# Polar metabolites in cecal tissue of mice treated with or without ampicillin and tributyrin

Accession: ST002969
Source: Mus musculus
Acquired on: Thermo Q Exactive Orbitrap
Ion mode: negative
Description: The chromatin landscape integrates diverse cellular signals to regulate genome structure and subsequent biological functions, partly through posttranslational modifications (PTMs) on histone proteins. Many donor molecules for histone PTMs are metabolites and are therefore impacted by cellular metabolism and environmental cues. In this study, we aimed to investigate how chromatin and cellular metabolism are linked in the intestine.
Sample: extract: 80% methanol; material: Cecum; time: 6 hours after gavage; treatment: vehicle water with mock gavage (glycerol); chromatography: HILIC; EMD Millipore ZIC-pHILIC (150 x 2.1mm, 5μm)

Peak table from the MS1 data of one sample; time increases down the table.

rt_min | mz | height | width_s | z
4.83 | 495.332 | 3.4e5 | 11 | -
4.83 | 513.289 | 3.1e5 | 9 | -
4.83 | 597.328 | 3.1e5 | 7 | -
4.83 | 856.605 | 2.9e5 | 9 | 1
4.83 | 571.290 | 2.7e5 | 12 | 1
4.83 | 845.576 | 2.7e5 | 7 | -
4.83 | 596.323 | 2.5e5 | 9 | -
4.83 | 492.346 | 2.4e5 | 12 | -
4.83 | 841.620 | 2.2e5 | 7 | -
4.83 | 643.289 | 1.9e5 | 7 | -
4.83 | 519.333 | 1.6e5 | 12 | -
4.83 | 493.352 | 1.5e5 | 12 | 1
4.83 | 521.348 | 1.4e5 | 12 | -
4.83 | 474.262 | 1.3e5 | 9 | -
4.83 | 483.203 | 1.3e5 | 7 | -
4.83 | 692.451 | 1.3e5 | 7 | -
4.83 | 475.306 | 1.3e5 | 11 | -
4.83 | 802.525 | 1.2e5 | 5 | -
4.83 | 513.344 | 1.2e5 | 11 | -
4.83 | 505.353 | 1.1e5 | 14 | -
4.83 | 467.265 | 1.1e5 | 12 | -
4.83 | 569.024 | 1.0e5 | 7 | -
4.83 | 622.372 | 9.9e4 | 9 | -
4.83 | 774.531 | 9.2e4 | 14 | -
4.83 | 509.312 | 9.0e4 | 9 | -
4.83 | 533.042 | 9.0e4 | 11 | -
4.83 | 869.574 | 9.0e4 | 5 | -
4.83 | 617.273 | 9.0e4 | 7 | -
4.83 | 550.313 | 8.7e4 | 7 | -
4.83 | 678.399 | 8.4e4 | 12 | -
4.83 | 758.497 | 8.3e4 | 9 | -
4.83 | 645.495 | 7.7e4 | 7 | -
4.83 | 494.289 | 7.3e4 | 9 | -
4.83 | 539.358 | 6.9e4 | 11 | -
4.86 | 290.136 | 2.3e5 | 11 | 2
4.86 | 61.008 | 1.3e5 | 12 | -
4.86 | 113.036 | 1.3e5 | 11 | -
4.86 | 227.129 | 1.2e5 | 40 | -
4.86 | 97.066 | 1.1e5 | 7 | -
4.86 | 365.233 | 1.1e5 | 9 | -
4.86 | 342.087 | 8.7e4 | 7 | -
4.86 | 285.126 | 5.0e4 | 9 | -
4.86 | 787.300 | 3.6e5 | 11 | 1
4.86 | 595.289 | 3.4e5 | 11 | -
4.86 | 838.560 | 3.1e5 | 58 | 1
4.86 | 469.226 | 2.7e5 | 14 | -
4.86 | 760.514 | 2.0e5 | 29 | -
4.86 | 602.373 | 1.5e5 | 11 | -
4.86 | 636.389 | 1.5e5 | 9 | -
4.86 | 459.274 | 1.4e5 | 11 | -
4.86 | 688.376 | 1.3e5 | 5 | -
4.86 | 650.403 | 1.3e5 | 9 | -
4.86 | 538.293 | 1.1e5 | 81 | -
4.86 | 650.369 | 9.5e4 | 11 | -
4.86 | 535.040 | 8.6e4 | 7 | -
4.86 | 623.345 | 8.6e4 | 25 | -
4.86 | 622.336 | 8.0e4 | 11 | -
4.86 | 507.296 | 8.0e4 | 7 | -
4.86 | 492.273 | 8.0e4 | 7 | -
4.86 | 804.540 | 7.6e4 | 9 | -
4.86 | 532.268 | 7.4e4 | 7 | -
4.86 | 439.272 | 6.2e4 | 7 | -
4.89 | 194.049 | 1.8e5 | 7 | -
4.89 | 180.035 | 1.0e5 | 7 | -
4.89 | 234.110 | 7.6e4 | 9 | -
4.89 | 101.027 | 7.5e4 | 7 | -
4.89 | 483.311 | 4.7e5 | 14 | 1
4.89 | 568.267 | 1.1e5 | 13 | -
4.89 | 791.295 | 1.1e5 | 9 | -
4.89 | 865.504 | 6.7e4 | 14 | -
4.89 | 748.568 | 6.2e4 | 38 | -
4.89 | 594.058 | 5.2e4 | 13 | -
4.92 | 151.051 | 2.8e5 | 11 | -
4.92 | 214.145 | 1.1e5 | 13 | -
4.92 | 227.202 | 6.0e4 | 20 | -
4.92 | 633.376 | 2.5e5 | 9 | 1
4.92 | 461.162 | 5.1e4 | 7 | -
4.95 | 241.083 | 4.4e5 | 13 | 1
4.95 | 287.088 | 2.6e5 | 14 | -
4.95 | 163.025 | 2.4e5 | 13 | -
4.95 | 61.008 | 1.3e5 | 7 | -
4.95 | 61.997 | 9.1e4 | 165 | -
4.95 | 380.974 | 8.8e4 | 13 | -
4.95 | 172.025 | 6.1e4 | 9 | -
4.95 | 671.466 | 8.0e4 | 36 | 1
4.95 | 776.545 | 6.8e4 | 46 | -
4.98 | 136.052 | 1.9e5 | 9 | -
4.98 | 114.020 | 1.6e5 | 62 | -
4.98 | 150.067 | 1.5e5 | 38 | -
4.98 | 93.009 | 1.3e5 | 9 | -
4.98 | 137.036 | 1.1e5 | 29 | -
4.98 | 146.036 | 6.0e4 | 24 | -
4.98 | 110.044 | 5.5e4 | 7 | -
4.98 | 100.004 | 5.5e4 | 74 | -
4.98 | 764.524 | 5.1e4 | 47 | -
5.01 | 60.977 | 1.4e5 | 25 | -
5.01 | 152.083 | 1.3e5 | 15 | -
5.01 | 820.571 | 2.6e5 | 58 | -
5.01 | 803.564 | 2.2e5 | 58 | -
5.01 | 846.586 | 1.2e5 | 45 | 1
